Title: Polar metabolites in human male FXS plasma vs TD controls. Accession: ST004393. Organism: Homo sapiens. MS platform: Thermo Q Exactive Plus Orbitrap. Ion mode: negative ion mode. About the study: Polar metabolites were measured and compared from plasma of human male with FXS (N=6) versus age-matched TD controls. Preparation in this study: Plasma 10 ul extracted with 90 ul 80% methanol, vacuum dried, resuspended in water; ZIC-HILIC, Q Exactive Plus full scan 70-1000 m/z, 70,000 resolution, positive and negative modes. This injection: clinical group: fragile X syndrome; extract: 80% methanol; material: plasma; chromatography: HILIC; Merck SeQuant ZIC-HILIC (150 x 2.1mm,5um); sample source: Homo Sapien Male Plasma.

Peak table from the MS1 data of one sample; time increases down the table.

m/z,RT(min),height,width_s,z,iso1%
187.073,4.20,1.2e5,26,-,-
158.054,4.20,1.1e5,27,-,-
123.066,4.20,1.0e5,13,-,-
119.043,4.20,1.0e5,19,-,-
160.070,4.20,1.0e5,17,-,-
164.065,4.20,9.8e4,7,-,-
151.070,4.20,8.9e4,20,-,-
117.927,4.20,8.6e4,37,-,-
174.041,4.20,8.4e4,22,-,-
192.077,4.20,8.4e4,14,-,-
192.041,4.20,7.5e4,6,-,-
176.093,4.20,7.1e4,6,-,-
191.093,4.22,2.4e5,62,-,-
165.041,4.22,1.8e5,30,-,-
151.061,4.22,1.8e5,43,-,-
190.061,4.22,1.2e5,32,-,-
137.071,4.22,1.1e5,56,-,-
135.038,4.22,1.0e5,27,-,-
221.104,4.22,9.7e4,29,-,-
215.104,4.22,8.9e4,27,-,-
107.060,4.22,8.7e4,19,-,-
134.054,4.22,8.6e4,12,-,-
238.085,4.22,8.5e4,4,-,-
370.869,4.22,8.1e4,36,1,26
149.071,4.22,8.1e4,17,-,-
220.101,4.25,2.6e5,22,-,-
142.040,4.25,2.1e5,29,-,-
170.046,4.25,1.5e5,29,-,-
172.051,4.25,1.5e5,29,-,-
255.088,4.25,1.3e5,30,-,-
272.883,4.25,1.0e5,124,-,-
96.044,4.25,9.3e4,26,-,-
100.984,4.25,8.8e4,30,-,-
197.057,4.25,8.7e4,19,-,-
139.061,4.25,7.5e4,12,-,-
94.991,4.25,7.5e4,29,-,-
208.062,4.25,6.8e4,7,-,-
92.974,4.27,6.3e5,13,-,-
94.971,4.27,2.4e5,14,-,-
189.033,4.27,2.0e5,20,-,-
92.032,4.27,1.0e5,29,-,-
175.025,4.27,9.4e4,49,-,-
215.057,4.27,9.3e4,23,-,-
165.066,4.27,8.8e4,43,-,-
152.034,4.27,7.3e4,16,-,-
263.023,4.27,6.7e4,14,-,-
411.039,4.28,2.1e5,10,1,20
305.978,4.28,2.0e5,16,-,-
293.891,4.28,8.7e4,38,-,-
155.045,4.30,1.5e5,37,-,-
132.011,4.32,5.2e5,14,-,-
151.039,4.32,1.2e5,41,-,-
350.088,4.32,7.3e4,39,-,-
556.326,4.32,1.5e5,6,-,-
207.087,4.34,5.3e5,19,-,-
134.972,4.34,8.0e4,19,-,-
131.070,4.34,7.3e4,9,-,-
75.007,4.37,7.9e5,83,-,-
195.033,4.37,1.7e5,17,-,-
155.001,4.37,1.2e5,14,-,-
174.961,4.37,8.4e4,32,-,-
208.934,4.39,2.6e5,42,-,-
180.041,4.39,2.3e5,23,-,-
119.034,4.39,1.5e5,106,-,-
211.061,4.39,8.5e4,22,-,-
144.029,4.39,6.8e4,6,-,-
234.921,4.40,1.2e5,37,-,-
415.125,4.40,8.7e4,33,1,19
286.912,4.42,1.5e5,35,-,-
225.077,4.42,1.4e5,26,-,-
224.056,4.42,8.1e4,19,-,-
311.902,4.42,7.4e4,29,-,-
292.892,4.42,4.1e5,39,-,-
310.902,4.42,3.0e5,35,-,-
218.996,4.44,4.5e5,13,-,-
222.991,4.44,1.6e5,13,-,-
210.931,4.44,1.3e5,37,-,-
125.071,4.44,8.3e4,14,-,-
392.069,4.44,6.9e4,16,-,-
174.055,4.46,5.6e5,16,-,-
221.030,4.46,1.6e5,12,-,-
543.282,4.46,8.7e4,26,1,35
288.909,4.46,7.5e4,37,-,-
130.065,4.46,7.5e4,6,-,-
282.649,4.46,7.2e4,20,-,-
165.018,4.46,6.7e4,10,-,-
142.050,4.49,8.2e5,26,-,-
194.045,4.49,4.4e5,16,-,-
95.013,4.49,8.3e4,33,-,-
137.023,4.49,8.0e4,22,-,-
267.074,4.51,3.2e5,13,1,19
107.037,4.51,2.2e5,7,-,-
221.006,4.51,6.9e4,14,-,-
212.067,4.51,6.7e4,6,-,-
89.013,4.54,3.5e5,44,-,-
199.062,4.54,1.9e5,26,-,-
172.070,4.54,1.5e5,7,-,-
149.054,4.54,1.2e5,9,-,-
197.083,4.54,1.1e5,14,-,-
158.054,4.54,1.1e5,6,-,-
106.036,4.54,1.0e5,6,-,-
92.032,4.54,9.9e4,6,-,-
121.059,4.54,9.6e4,9,-,-
119.043,4.54,8.6e4,6,-,-
122.054,4.54,8.1e4,6,-,-
103.998,4.54,8.0e4,16,-,-
217.084,4.54,7.0e4,10,-,-
163.050,4.54,6.7e4,13,-,-
123.901,4.54,6.7e4,16,-,-
166.017,4.56,6.0e5,7,-,-
149.035,4.56,1.6e5,46,-,-
147.055,4.56,1.5e5,7,-,-
144.019,4.56,1.3e5,7,-,-
131.043,4.56,1.1e5,6,-,-
215.068,4.56,9.5e4,6,-,-
195.067,4.56,8.5e4,10,-,-
273.111,4.56,6.6e4,6,-,-
84.950,4.58,4.2e5,11,-,-
345.043,4.58,1.3e5,21,1,9
150.055,4.58,9.0e4,21,-,-
171.040,4.61,4.3e5,19,-,-
223.097,4.61,3.2e5,21,1,12
121.028,4.61,3.2e5,97,-,-
139.003,4.61,7.1e4,17,-,-
166.017,4.63,7.9e5,16,-,-
130.050,4.63,4.4e5,29,-,-
127.050,4.63,3.7e5,30,-,-
203.067,4.63,1.9e5,20,-,-
232.084,4.63,1.6e5,4,-,-
179.107,4.63,9.5e4,20,-,-
217.108,4.63,9.3e4,27,-,-
239.068,4.63,8.3e4,23,-,-
565.302,4.64,7.7e4,47,-,-
282.147,4.65,1.5e5,32,-,-
113.047,4.65,1.4e5,13,-,-
129.038,4.65,1.0e5,41,-,-
127.039,4.65,9.7e4,36,-,-
109.028,4.65,9.6e4,86,-,-
162.041,4.65,8.5e4,60,-,-
215.057,4.65,7.1e4,14,-,-
187.006,4.68,7.6e5,6,-,-
239.140,4.68,3.0e5,165,-,-
159.030,4.68,2.9e5,152,-,-
239.092,4.68,2.8e5,4,-,-
123.901,4.68,2.8e5,6,-,-
100.984,4.68,1.6e5,11,-,-
164.057,4.68,1.3e5,17,-,-
92.032,4.68,1.2e5,6,-,-
161.021,4.68,1.2e5,13,-,-
106.036,4.68,1.1e5,26,-,-
263.104,4.68,1.1e5,3,-,-
126.030,4.68,1.0e5,11,-,-
187.081,4.68,9.9e4,6,-,-
141.029,4.68,9.4e4,36,-,-
174.041,4.68,9.3e4,9,-,-
125.071,4.68,8.5e4,7,-,-
156.066,4.68,8.1e4,9,-,-
154.086,4.68,7.9e4,9,-,-
139.014,4.68,7.7e4,20,-,-
84.942,4.68,7.3e4,16,-,-
355.016,4.68,9.4e4,17,1,12
110.023,4.70,3.2e5,216,-,-
169.061,4.70,2.8e5,19,-,-
97.003,4.70,1.8e5,19,-,-
94.040,4.70,1.5e5,57,-,-
137.046,4.70,1.3e5,19,-,-
84.019,4.70,1.2e5,7,-,-
153.066,4.70,1.0e5,29,-,-
242.068,4.70,9.5e4,14,-,-
122.054,4.70,9.4e4,9,-,-
168.049,4.70,8.2e4,32,-,-
144.066,4.73,2.2e5,31,-,-
163.039,4.73,1.3e5,20,-,-
103.998,4.73,9.2e4,24,-,-
89.036,4.73,8.4e4,7,-,-
225.113,4.73,8.3e4,34,-,-
135.970,4.75,3.0e5,296,-,-
425.121,4.75,1.5e5,11,1,24
306.058,4.77,2.0e5,16,-,-
148.014,4.77,1.9e5,199,-,-
197.083,4.77,1.4e5,19,-,-
152.034,4.77,9.6e4,36,-,-
343.073,4.77,7.4e4,19,1,21
569.254,4.78,9.2e4,20,1,31
279.039,4.80,6.8e5,16,-,-
214.073,4.80,4.3e5,39,-,-
225.089,4.80,4.1e5,85,-,-
196.028,4.80,4.0e5,14,-,-
211.073,4.80,2.8e5,57,-,-
123.044,4.80,2.7e5,29,-,-
158.035,4.80,2.3e5,60,-,-
115.029,4.80,1.9e5,20,-,-
170.046,4.80,1.8e5,41,-,-
241.084,4.80,1.7e5,39,-,-
253.084,4.80,1.4e5,29,-,-
144.019,4.80,1.4e5,16,-,-
278.116,4.80,1.3e5,4,-,-
269.116,4.80,1.1e5,34,-,-
121.059,4.80,1.1e5,10,-,-
244.084,4.80,1.1e5,42,-,-
220.084,4.80,1.1e5,7,-,-
195.067,4.80,1.1e5,9,-,-
173.092,4.80,1.0e5,11,-,-
555.239,4.80,9.8e4,19,-,-
149.071,4.80,9.8e4,19,-,-
131.060,4.80,8.9e4,6,-,-
235.073,4.80,8.4e4,27,-,-
280.095,4.80,8.3e4,10,-,-
296.127,4.80,8.0e4,14,-,-
258.100,4.80,8.0e4,23,-,-
199.098,4.80,7.7e4,11,-,-
285.110,4.80,7.5e4,6,-,-
259.095,4.80,7.0e4,30,-,-
290.116,4.80,6.6e4,10,-,-
281.036,4.80,2.4e5,15,1,25
408.142,4.82,7.1e5,11,1,21
170.091,4.82,6.5e5,14,-,-
147.044,4.82,6.2e5,16,-,-
167.034,4.82,1.4e5,17,-,-
381.007,4.82,1.1e5,20,-,-
180.066,4.82,1.0e5,13,-,-
136.990,4.82,9.0e4,23,-,-
416.015,4.84,8.9e4,17,1,17
340.033,4.84,7.3e4,17,-,-
280.042,4.84,6.9e4,14,-,-
140.071,4.87,1.3e5,57,-,-
204.064,4.87,9.7e4,17,-,-
351.133,4.87,2.6e5,16,1,18
410.158,4.87,1.2e5,10,1,21
245.078,4.89,4.0e5,15,-,-
230.104,4.89,1.9e5,19,-,-
224.094,4.89,1.7e5,37,-,-
222.078,4.89,1.3e5,13,-,-
94.982,4.89,1.1e5,14,-,-
93.044,4.89,1.1e5,6,-,-
198.113,4.89,1.1e5,10,-,-
135.038,4.89,9.4e4,17,-,-
186.041,4.89,9.0e4,16,-,-
217.109,4.89,8.3e4,11,-,-
72.008,4.89,7.7e4,9,-,-
96.044,4.89,7.4e4,10,-,-
125.071,4.89,7.3e4,10,-,-
263.023,4.92,3.2e5,13,1,9
197.045,4.94,1.8e5,14,-,-
104.042,4.94,9.1e4,9,-,-
139.003,4.94,6.8e4,6,-,-
192.087,4.96,8.2e5,60,-,-
94.976,4.96,1.2e5,69,-,-
137.023,4.96,1.1e5,14,-,-
210.931,4.96,1.1e5,17,-,-
133.991,4.96,9.6e4,7,-,-
84.942,4.96,6.9e4,13,-,-
131.060,4.96,6.8e4,7,-,-
170.996,4.99,5.5e5,80,-,-
137.939,4.99,1.1e5,27,-,-
162.041,4.99,1.0e5,41,-,-
94.992,4.99,9.9e4,17,-,-
194.905,5.01,5.3e5,30,-,-
155.045,5.01,1.2e5,19,-,-
253.121,5.01,8.1e4,37,-,-
279.099,5.02,1.4e5,16,1,12
288.909,5.04,9.3e4,19,-,-
141.030,5.04,7.3e4,11,-,-
208.934,5.06,3.0e5,24,-,-
234.921,5.06,1.5e5,26,-,-
137.986,5.06,8.2e4,11,-,-
292.892,5.08,6.4e5,19,-,-
96.976,5.08,5.7e5,143,-,-
91.039,5.08,3.3e5,14,-,-
233.924,5.08,3.0e5,19,1,5
176.038,5.08,2.0e5,14,-,-
286.912,5.08,1.7e5,17,-,-
268.997,5.08,1.5e5,10,-,-
311.902,5.08,1.3e5,13,-,-
370.869,5.08,1.2e5,17,-,-
94.982,5.08,1.1e5,6,-,-
294.888,5.08,1.0e5,17,-,-
195.905,5.08,9.4e4,29,-,-
312.899,5.08,8.5e4,14,-,-
411.090,5.08,8.0e4,76,1,14
174.954,5.11,5.5e5,23,-,-
310.902,5.11,4.2e5,18,-,-
156.943,5.11,2.7e5,21,-,-
139.006,5.11,2.2e5,75,-,-
194.939,5.11,2.2e5,26,-,-
269.979,5.11,1.8e5,10,-,-
217.073,5.11,1.4e5,39,-,-
231.099,5.11,1.0e5,23,-,-
215.057,5.11,9.0e4,26,-,-
133.991,5.11,8.8e4,9,-,-
336.899,5.11,8.7e4,37,-,-
350.004,5.11,6.8e4,16,-,-
288.986,5.11,3.8e5,9,-,-
189.077,5.13,8.1e5,47,-,-
99.019,5.13,7.7e5,16,-,-
177.077,5.13,7.7e5,10,-,-
149.046,5.13,7.6e5,39,-,-
172.062,5.13,7.5e5,50,-,-
187.062,5.13,7.4e5,39,-,-
125.034,5.13,7.2e5,10,-,-
86.023,5.13,7.1e5,17,-,-
114.018,5.13,7.1e5,9,-,-
138.066,5.13,6.8e5,10,-,-
213.089,5.13,6.0e5,58,-,-
108.055,5.13,5.5e5,10,-,-
94.003,5.13,5.4e5,10,-,-
116.024,5.13,5.4e5,10,-,-
216.088,5.13,5.3e5,49,-,-
119.024,5.13,5.3e5,67,-,-
160.051,5.13,5.2e5,66,-,-
161.082,5.13,4.8e5,9,-,-
96.055,5.13,4.8e5,10,-,-
190.073,5.13,4.8e5,54,-,-
184.062,5.13,4.7e5,47,-,-
135.055,5.13,4.7e5,39,-,-
158.046,5.13,4.7e5,46,-,-
183.067,5.13,4.5e5,39,-,-
111.055,5.13,4.4e5,10,-,-
96.008,5.13,4.4e5,10,-,-
164.046,5.13,4.4e5,39,-,-
152.045,5.13,4.4e5,9,-,-
150.030,5.13,4.3e5,69,-,-
123.019,5.13,4.2e5,39,-,-
97.039,5.13,4.1e5,99,-,-
212.094,5.13,4.1e5,39,-,-
71.012,5.13,4.1e5,33,-,-
120.019,5.13,4.0e5,10,-,-
139.050,5.13,4.0e5,34,-,-
76.003,5.13,3.9e5,14,-,-
156.056,5.13,3.9e5,39,-,-
196.062,5.13,3.8e5,23,-,-
155.946,5.13,3.7e5,21,-,-
201.077,5.13,3.6e5,96,-,-
228.089,5.13,3.6e5,10,-,-
188.057,5.13,3.6e5,56,-,-
200.057,5.13,3.5e5,39,-,-
138.030,5.13,3.4e5,39,-,-
165.077,5.13,3.3e5,10,-,-
94.029,5.13,3.3e5,97,-,-
191.057,5.13,3.2e5,47,-,-
166.061,5.13,3.1e5,16,-,-
162.078,5.13,3.1e5,49,-,-
178.061,5.13,3.0e5,10,-,-
158.071,5.13,2.9e5,10,-,-
135.019,5.13,2.9e5,39,-,-
147.030,5.13,2.8e5,19,-,-
204.088,5.13,2.8e5,28,-,-
177.041,5.13,2.7e5,11,-,-
104.024,5.13,2.6e5,7,-,-
239.105,5.13,2.6e5,4,-,-
97.003,5.13,2.6e5,9,-,-
151.061,5.13,2.3e5,9,-,-
162.030,5.13,2.3e5,43,-,-
98.035,5.13,2.3e5,17,-,-
203.057,5.13,2.2e5,11,-,-
94.040,5.13,2.1e5,7,-,-
185.046,5.13,2.1e5,39,-,-
79.029,5.13,2.0e5,9,-,-
167.057,5.13,2.0e5,140,-,-
180.077,5.13,1.9e5,21,-,-
229.084,5.13,1.9e5,7,-,-
172.070,5.13,1.9e5,20,-,-
154.061,5.13,1.8e5,9,-,-
141.066,5.13,1.8e5,14,-,-
201.089,5.13,1.8e5,67,-,-
137.046,5.13,1.7e5,27,-,-
72.992,5.13,1.7e5,61,-,-
251.105,5.13,1.7e5,17,-,-
188.093,5.13,1.7e5,17,-,-
230.068,5.13,1.6e5,19,-,-
126.019,5.13,1.5e5,77,-,-
123.030,5.13,1.5e5,29,-,-
293.891,5.13,1.5e5,18,-,-
144.019,5.13,1.4e5,19,-,-
215.093,5.13,1.4e5,37,-,-
138.019,5.13,1.3e5,53,-,-
96.044,5.13,1.3e5,9,-,-
226.109,5.13,1.2e5,5,-,-
282.111,5.13,1.2e5,11,-,-
226.084,5.13,1.2e5,5,-,-
207.088,5.13,1.1e5,7,-,-
126.055,5.13,1.1e5,94,-,-
254.116,5.13,1.1e5,4,-,-
268.095,5.13,1.0e5,4,-,-
174.041,5.13,1.0e5,6,-,-
149.071,5.13,1.0e5,17,-,-
264.100,5.13,1.0e5,29,-,-
167.045,5.13,9.8e4,11,-,-
161.064,5.13,9.5e4,10,-,-
287.990,5.13,9.4e4,10,-,-
164.057,5.13,9.2e4,7,-,-
249.089,5.13,9.0e4,54,1,13
231.088,5.13,8.3e4,6,-,-
256.095,5.13,8.3e4,10,-,-
271.975,5.13,7.5e4,9,1,21
228.052,5.13,7.3e4,4,-,-
276.100,5.13,7.2e4,7,-,-
270.976,5.15,7.5e5,9,-,-
186.045,5.15,4.9e5,10,-,-
173.056,5.15,1.2e5,13,-,-
